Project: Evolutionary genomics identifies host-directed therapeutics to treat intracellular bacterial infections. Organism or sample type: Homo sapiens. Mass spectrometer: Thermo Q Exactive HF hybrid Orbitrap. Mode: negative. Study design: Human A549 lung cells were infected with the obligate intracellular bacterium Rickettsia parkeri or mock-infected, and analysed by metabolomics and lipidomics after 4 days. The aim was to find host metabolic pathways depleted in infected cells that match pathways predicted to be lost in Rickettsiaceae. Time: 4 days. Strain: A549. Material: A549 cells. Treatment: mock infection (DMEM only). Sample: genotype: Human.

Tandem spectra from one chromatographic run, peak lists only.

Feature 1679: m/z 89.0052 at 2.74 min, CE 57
> 50 %:
61.926	75.858	57.046

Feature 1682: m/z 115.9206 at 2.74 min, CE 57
> 50 %:
115.921	99.926
≤ 4 %:
93.877

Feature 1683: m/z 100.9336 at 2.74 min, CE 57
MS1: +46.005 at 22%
> 50 %:
100.934
15–50 %:
74.884	62.064

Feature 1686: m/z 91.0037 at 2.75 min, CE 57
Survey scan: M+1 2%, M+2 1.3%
> 50 %:
52.429	55.587	61.181

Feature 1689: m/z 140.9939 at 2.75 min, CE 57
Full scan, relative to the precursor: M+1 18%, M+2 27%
> 50 %:
102.064	68.877	64.923	86.414

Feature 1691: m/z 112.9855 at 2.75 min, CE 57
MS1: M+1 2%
> 50 %:
68.996
≤ 4 %:
112.985

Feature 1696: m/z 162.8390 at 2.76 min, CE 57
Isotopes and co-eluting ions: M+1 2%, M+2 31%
> 50 %:
162.839
4–15 %:
118.992	92.996
≤ 4 %:
142.993	118.926	68.996	128.058

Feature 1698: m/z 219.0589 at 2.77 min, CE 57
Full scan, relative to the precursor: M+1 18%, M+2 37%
> 50 %:
183.082
15–50 %:
139.092
4–15 %:
170.987	62.993

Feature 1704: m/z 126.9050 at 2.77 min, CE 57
> 50 %:
126.905
≤ 4 %:
106.355	115.675	95.630	53.358	72.760

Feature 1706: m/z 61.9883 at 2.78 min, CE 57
> 50 %:
61.988

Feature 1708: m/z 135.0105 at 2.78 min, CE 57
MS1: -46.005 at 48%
> 50 %:
80.965
15–50 %:
104.920

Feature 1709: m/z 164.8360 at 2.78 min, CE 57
> 50 %:
164.836
4–15 %:
121.030	116.996
≤ 4 %:
75.949	65.895

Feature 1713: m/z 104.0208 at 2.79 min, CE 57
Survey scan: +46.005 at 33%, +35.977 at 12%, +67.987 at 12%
> 50 %:
61.539	60.883

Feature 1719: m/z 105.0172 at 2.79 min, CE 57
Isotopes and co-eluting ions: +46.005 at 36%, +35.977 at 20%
> 50 %:
68.763	100.349

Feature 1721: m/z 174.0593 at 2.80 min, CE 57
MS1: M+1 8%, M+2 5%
> 50 %:
174.060
15–50 %:
99.926
4–15 %:
120.437	80.393	62.648

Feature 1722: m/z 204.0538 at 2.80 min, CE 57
> 50 %:
158.012
15–50 %:
130.017	204.054	159.008
4–15 %:
131.013	86.010
≤ 4 %:
160.028	87.006	148.028	142.925

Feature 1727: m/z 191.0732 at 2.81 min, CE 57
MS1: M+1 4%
> 50 %:
191.073	117.036
15–50 %:
102.949
4–15 %:
146.938	87.925	71.014	101.041
≤ 4 %:
58.959	92.996	142.993

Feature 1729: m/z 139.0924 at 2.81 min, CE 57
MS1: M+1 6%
> 50 %:
139.092
15–50 %:
79.500	95.849	130.255

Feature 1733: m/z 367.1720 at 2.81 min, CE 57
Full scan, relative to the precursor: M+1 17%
> 50 %:
183.082
15–50 %:
218.565	139.092
4–15 %:
249.521	79.971	73.163	209.672	60.294	64.116	102.229

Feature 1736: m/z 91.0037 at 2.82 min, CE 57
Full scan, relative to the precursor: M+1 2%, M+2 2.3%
> 50 %:
50.641	76.441	86.824	50.378	77.946	59.865	78.735

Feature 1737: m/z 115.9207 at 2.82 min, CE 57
> 50 %:
115.921	99.926
≤ 4 %:
64.508

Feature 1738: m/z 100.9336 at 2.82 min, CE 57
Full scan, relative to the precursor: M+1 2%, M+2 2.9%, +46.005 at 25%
> 50 %:
100.933
15–50 %:
54.342	55.474	64.341	57.259

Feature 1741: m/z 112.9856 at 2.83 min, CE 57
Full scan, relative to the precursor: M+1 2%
> 50 %:
68.996
≤ 4 %:
112.986

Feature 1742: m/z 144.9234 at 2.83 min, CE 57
> 50 %:
115.921
15–50 %:
87.009	117.037	80.996	99.926
4–15 %:
104.995	85.117	133.128	50.939	58.081

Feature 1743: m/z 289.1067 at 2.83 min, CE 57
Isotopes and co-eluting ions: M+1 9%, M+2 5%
> 50 %:
183.082
15–50 %:
139.092	231.080	74.025
4–15 %:
228.988	197.092	134.852	276.722	185.004

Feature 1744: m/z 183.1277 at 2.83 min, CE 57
> 50 %:
139.092
≤ 4 %:
136.071	140.096	139.062	139.128	102.035	139.118	139.065

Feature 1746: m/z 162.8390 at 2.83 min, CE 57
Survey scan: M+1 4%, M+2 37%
> 50 %:
162.839
4–15 %:
118.992	92.996
≤ 4 %:
142.992	64.032	145.188

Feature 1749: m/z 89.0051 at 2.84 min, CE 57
> 50 %:
81.016

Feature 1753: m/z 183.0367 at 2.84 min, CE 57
> 50 %:
139.092
≤ 4 %:
136.071	139.123	126.061

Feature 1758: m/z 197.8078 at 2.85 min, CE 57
> 50 %:
162.839	197.808
15–50 %:
160.842
≤ 4 %:
154.107	148.923

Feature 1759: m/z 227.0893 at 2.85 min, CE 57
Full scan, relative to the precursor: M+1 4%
> 50 %:
165.072	183.082	92.996	227.089	142.992	162.999
15–50 %:
139.092	116.996
4–15 %:
126.002	166.992

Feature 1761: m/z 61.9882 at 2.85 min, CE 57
> 50 %:
61.988

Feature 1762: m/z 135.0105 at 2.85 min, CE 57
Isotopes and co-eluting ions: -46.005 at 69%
> 50 %:
80.965
15–50 %:
99.926	104.887

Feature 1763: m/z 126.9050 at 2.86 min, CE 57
> 50 %:
126.905
≤ 4 %:
104.915

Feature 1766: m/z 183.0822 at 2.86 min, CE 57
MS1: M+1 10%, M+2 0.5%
> 50 %:
183.082	139.092
≤ 4 %:
136.071	139.060	139.119	126.061

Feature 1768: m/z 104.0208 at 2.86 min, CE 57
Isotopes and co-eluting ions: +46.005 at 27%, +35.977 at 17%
> 50 %:
53.104	60.065	89.218	53.236

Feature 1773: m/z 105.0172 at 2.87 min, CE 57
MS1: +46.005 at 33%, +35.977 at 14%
> 50 %:
51.705	87.024	75.197

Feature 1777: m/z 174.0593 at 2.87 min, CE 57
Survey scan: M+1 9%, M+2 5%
> 50 %:
174.059
15–50 %:
99.926	115.921	72.125	60.537

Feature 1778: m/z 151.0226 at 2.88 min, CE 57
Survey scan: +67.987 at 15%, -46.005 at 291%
> 50 %:
105.017	131.014
15–50 %:
79.957	130.995	97.095	57.926

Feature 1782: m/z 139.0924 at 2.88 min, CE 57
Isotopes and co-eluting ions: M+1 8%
> 50 %:
139.093
4–15 %:
84.891	88.441	91.378	58.269	60.462	55.057	54.283	54.559	90.617

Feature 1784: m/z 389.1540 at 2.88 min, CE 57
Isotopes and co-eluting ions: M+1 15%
> 50 %:
183.082
15–50 %:
389.153	139.092
≤ 4 %:
250.761	285.081	266.928	334.744	116.996	83.993	52.980

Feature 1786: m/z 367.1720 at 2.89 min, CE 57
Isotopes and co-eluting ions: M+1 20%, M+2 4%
> 50 %:
183.082
15–50 %:
139.092
≤ 4 %:
211.088	183.167	138.053	56.977

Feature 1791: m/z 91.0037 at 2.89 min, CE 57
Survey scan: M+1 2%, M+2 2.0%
> 50 %:
87.236	55.744

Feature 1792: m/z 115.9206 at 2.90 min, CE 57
> 50 %:
115.921	99.926
≤ 4 %:
102.909	65.720	91.328	58.272	71.515	55.665

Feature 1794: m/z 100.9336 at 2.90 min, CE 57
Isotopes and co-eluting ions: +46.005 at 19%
> 50 %:
99.926
15–50 %:
100.934
≤ 4 %:
100.926	101.025

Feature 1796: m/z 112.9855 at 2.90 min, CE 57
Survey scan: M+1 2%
> 50 %:
68.996
≤ 4 %:
112.986

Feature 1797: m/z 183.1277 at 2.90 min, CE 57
> 50 %:
139.092
≤ 4 %:
136.070	139.119	139.060

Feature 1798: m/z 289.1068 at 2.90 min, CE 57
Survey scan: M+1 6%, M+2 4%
> 50 %:
183.082
15–50 %:
139.093
4–15 %:
228.988	231.972

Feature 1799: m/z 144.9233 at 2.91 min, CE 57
> 50 %:
115.920
15–50 %:
87.009	99.926	80.996
4–15 %:
100.934	68.938

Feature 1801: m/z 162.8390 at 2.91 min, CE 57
> 50 %:
162.839
15–50 %:
118.993
4–15 %:
92.996	142.992
≤ 4 %:
70.993

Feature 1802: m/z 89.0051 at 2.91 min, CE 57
> 50 %:
72.228

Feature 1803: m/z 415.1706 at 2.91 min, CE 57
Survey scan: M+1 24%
> 50 %:
231.081	197.093	183.082
15–50 %:
74.025	153.104	185.092	221.780

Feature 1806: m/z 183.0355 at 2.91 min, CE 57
> 50 %:
139.092
≤ 4 %:
139.066	139.125	136.070

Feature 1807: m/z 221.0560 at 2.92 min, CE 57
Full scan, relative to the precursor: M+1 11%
> 50 %:
183.082
15–50 %:
175.021	116.995	51.994

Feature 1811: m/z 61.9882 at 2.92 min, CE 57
> 50 %:
61.988

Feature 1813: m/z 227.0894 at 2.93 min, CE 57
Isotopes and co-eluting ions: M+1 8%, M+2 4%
> 50 %:
183.082	165.072
15–50 %:
227.089	92.996	139.092	142.993	162.999
4–15 %:
209.078	121.081	166.992

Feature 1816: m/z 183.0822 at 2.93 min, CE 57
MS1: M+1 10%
> 50 %:
183.082	139.092
≤ 4 %:
136.070	139.119	139.059	126.061	152.906

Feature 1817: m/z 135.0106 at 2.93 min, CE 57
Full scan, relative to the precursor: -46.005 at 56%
> 50 %:
80.965	99.926
15–50 %:
130.016

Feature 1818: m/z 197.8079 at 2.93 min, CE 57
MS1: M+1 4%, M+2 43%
> 50 %:
162.839	197.808
15–50 %:
160.842
4–15 %:
154.107
≤ 4 %:
187.913	154.093	54.906

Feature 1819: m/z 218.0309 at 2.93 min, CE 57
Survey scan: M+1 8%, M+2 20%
> 50 %:
218.031
4–15 %:
200.055	172.044	139.925

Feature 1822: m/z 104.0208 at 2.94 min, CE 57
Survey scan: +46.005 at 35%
> 50 %:
81.334	53.870

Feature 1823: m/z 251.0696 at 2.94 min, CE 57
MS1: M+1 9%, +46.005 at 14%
> 50 %:
183.082
15–50 %:
139.092
4–15 %:
116.995
≤ 4 %:
230.988	69.948	57.060

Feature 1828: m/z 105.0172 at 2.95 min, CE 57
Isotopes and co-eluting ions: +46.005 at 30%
> 50 %:
52.586	51.907	68.676

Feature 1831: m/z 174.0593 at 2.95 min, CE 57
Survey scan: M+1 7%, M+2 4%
> 50 %:
174.059	99.926
15–50 %:
84.045	115.920	116.928	83.990	150.027	128.035	121.859

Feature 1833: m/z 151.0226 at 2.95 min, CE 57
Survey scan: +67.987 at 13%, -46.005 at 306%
> 50 %:
131.013	105.017
15–50 %:
79.957	130.994	54.972

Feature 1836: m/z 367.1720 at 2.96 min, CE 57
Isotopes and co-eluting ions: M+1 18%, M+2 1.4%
> 50 %:
183.082
15–50 %:
139.092
4–15 %:
221.897
≤ 4 %:
170.885	224.144	286.729

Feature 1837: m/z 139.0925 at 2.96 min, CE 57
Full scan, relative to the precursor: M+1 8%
> 50 %:
139.092
15–50 %:
134.756
4–15 %:
129.475	98.395

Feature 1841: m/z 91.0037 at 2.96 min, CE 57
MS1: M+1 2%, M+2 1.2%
> 50 %:
63.951	82.088	87.249

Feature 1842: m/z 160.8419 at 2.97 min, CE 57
> 50 %:
160.842	116.928
4–15 %:
99.926	142.925
≤ 4 %:
117.928	54.917	51.071

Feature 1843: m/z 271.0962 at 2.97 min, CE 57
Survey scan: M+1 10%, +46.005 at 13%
> 50 %:
209.079
15–50 %:
183.082
4–15 %:
116.996	139.093	253.086	157.137
≤ 4 %:
222.265	188.963	107.919	195.870

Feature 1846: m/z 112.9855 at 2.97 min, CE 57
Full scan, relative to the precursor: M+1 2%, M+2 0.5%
> 50 %:
68.996
≤ 4 %:
112.986

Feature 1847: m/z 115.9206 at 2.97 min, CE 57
> 50 %:
115.921	99.926
≤ 4 %:
73.410	88.601	73.631	68.642	77.931	72.524	61.694

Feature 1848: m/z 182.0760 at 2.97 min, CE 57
> 50 %:
139.092
15–50 %:
182.076	138.086
≤ 4 %:
136.070	105.971	139.067	165.072	139.124

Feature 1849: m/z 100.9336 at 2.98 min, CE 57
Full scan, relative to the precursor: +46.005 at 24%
> 50 %:
99.926
4–15 %:
100.933	100.926
≤ 4 %:
100.904

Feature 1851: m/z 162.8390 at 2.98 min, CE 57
> 50 %:
162.839
15–50 %:
118.992
4–15 %:
92.996	142.993
≤ 4 %:
101.982

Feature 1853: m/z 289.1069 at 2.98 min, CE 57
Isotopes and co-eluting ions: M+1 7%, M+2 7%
> 50 %:
183.082
15–50 %:
139.092
4–15 %:
231.081	197.093	74.025	104.918	125.973	196.921	84.880

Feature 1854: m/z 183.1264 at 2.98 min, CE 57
> 50 %:
139.092
≤ 4 %:
136.071	139.067	140.096	165.071	126.060	102.035

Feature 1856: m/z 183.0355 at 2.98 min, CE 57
> 50 %:
139.092
≤ 4 %:
136.070	139.121

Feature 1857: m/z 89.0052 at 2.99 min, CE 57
> 50 %:
66.864

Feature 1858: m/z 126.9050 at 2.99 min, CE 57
> 50 %:
126.905
≤ 4 %:
94.694	106.688	66.357

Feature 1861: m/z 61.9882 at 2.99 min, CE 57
> 50 %:
61.988

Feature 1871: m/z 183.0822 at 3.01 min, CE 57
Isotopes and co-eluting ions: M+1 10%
> 50 %:
183.082	139.092
≤ 4 %:
136.071	139.061	126.061

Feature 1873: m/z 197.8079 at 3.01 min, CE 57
> 50 %:
162.839	197.808
15–50 %:
160.842
≤ 4 %:
154.107	114.047

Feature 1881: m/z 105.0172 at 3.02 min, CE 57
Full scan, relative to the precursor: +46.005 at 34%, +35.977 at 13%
> 50 %:
87.020	97.400	61.600

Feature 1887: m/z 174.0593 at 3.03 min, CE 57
> 50 %:
128.035	84.045	99.926	174.059	82.030	116.928
15–50 %:
115.921	57.034	130.033	87.999

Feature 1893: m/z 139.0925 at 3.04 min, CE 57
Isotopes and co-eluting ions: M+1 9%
> 50 %:
139.092	93.580
15–50 %:
84.758	50.174	54.584

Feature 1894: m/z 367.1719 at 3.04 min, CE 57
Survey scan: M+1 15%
> 50 %:
183.082
15–50 %:
79.409	87.559	109.857	173.732	205.484	78.967	57.679

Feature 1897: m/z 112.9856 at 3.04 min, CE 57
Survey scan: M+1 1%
> 50 %:
68.996
≤ 4 %:
112.986

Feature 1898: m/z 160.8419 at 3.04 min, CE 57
> 50 %:
160.842	116.928
15–50 %:
99.926
4–15 %:
142.924
≤ 4 %:
117.929	120.991	92.995	104.911

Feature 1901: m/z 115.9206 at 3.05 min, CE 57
> 50 %:
115.921	99.926
≤ 4 %:
93.576	108.702	56.519	51.652

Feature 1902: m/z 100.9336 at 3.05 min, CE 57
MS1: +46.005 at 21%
> 50 %:
100.934
15–50 %:
98.095

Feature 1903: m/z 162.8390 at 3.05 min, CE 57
> 50 %:
162.839
15–50 %:
118.993
4–15 %:
92.996	142.993
≤ 4 %:
140.837

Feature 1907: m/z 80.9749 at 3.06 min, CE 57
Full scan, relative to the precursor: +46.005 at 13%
> 50 %:
55.724	50.990

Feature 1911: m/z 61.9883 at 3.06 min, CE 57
> 50 %:
61.988

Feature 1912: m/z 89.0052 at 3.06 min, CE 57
> 50 %:
83.993	57.118	51.776	71.403	78.664	77.579	66.694	62.736	68.080	66.194

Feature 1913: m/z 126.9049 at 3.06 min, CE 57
> 50 %:
126.905
≤ 4 %:
122.070

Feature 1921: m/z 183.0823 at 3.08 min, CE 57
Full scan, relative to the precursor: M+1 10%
> 50 %:
183.082	139.092
≤ 4 %:
68.995	139.125	139.066	151.181	141.980

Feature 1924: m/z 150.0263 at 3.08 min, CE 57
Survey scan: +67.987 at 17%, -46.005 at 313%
> 50 %:
130.017
15–50 %:
104.021	92.078	106.934

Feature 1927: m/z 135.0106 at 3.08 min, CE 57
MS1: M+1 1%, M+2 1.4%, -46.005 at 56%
> 50 %:
80.965
15–50 %:
81.964

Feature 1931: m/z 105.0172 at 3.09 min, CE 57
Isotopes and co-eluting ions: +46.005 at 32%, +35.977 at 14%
> 50 %:
70.743	50.576	96.081
